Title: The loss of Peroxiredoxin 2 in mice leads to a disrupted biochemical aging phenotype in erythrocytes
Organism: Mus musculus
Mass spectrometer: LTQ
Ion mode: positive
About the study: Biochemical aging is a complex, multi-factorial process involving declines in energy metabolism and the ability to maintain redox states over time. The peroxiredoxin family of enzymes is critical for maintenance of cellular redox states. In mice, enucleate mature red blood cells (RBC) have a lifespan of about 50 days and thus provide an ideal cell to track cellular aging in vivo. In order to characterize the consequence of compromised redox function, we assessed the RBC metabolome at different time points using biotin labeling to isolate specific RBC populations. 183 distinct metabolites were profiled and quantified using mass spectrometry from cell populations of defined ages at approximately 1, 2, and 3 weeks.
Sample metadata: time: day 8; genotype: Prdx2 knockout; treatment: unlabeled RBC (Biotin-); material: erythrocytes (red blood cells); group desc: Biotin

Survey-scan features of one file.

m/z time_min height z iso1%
385.4 5.81 2.1e4 - -
268.2 5.81 2.1e4 - -
843.2 5.81 1.9e4 - -
434.3 5.81 1.9e4 - -
528.1 5.81 1.8e4 - -
326.2 5.81 1.8e4 - -
452.0 5.81 1.8e4 - -
797.6 5.81 1.8e4 1 59
851.4 5.81 1.8e4 - -
790.5 5.81 1.8e4 - -
432.3 5.81 1.7e4 - -
235.1 5.81 1.7e4 - -
218.1 5.81 1.6e4 - -
533.3 5.81 1.6e4 - -
586.4 5.81 1.6e4 - -
389.4 5.81 1.6e4 - -
548.5 5.81 1.5e4 - -
310.2 5.81 1.5e4 - -
231.1 5.81 1.4e4 - -
238.2 5.81 1.4e4 - -
475.4 5.81 1.4e4 - -
236.1 5.81 1.3e4 - -
930.7 5.81 1.3e4 - -
381.2 5.81 1.2e4 - -
303.1 5.81 1.2e4 - -
276.1 5.81 1.2e4 - -
366.2 5.81 1.2e4 - -
115.1 5.81 1.1e4 - -
118.3 5.81 1.1e4 - -
469.7 5.81 1.1e4 - -
175.0 5.82 4.2e4 - -
329.4 5.82 3.9e4 - -
650.3 5.82 3.3e4 - -
859.9 5.82 3.2e4 - -
869.5 5.82 3.1e4 - -
229.2 5.82 2.9e4 - -
212.1 5.82 2.9e4 - -
814.7 5.82 2.8e4 - -
187.1 5.82 2.8e4 - -
585.3 5.82 2.6e4 - -
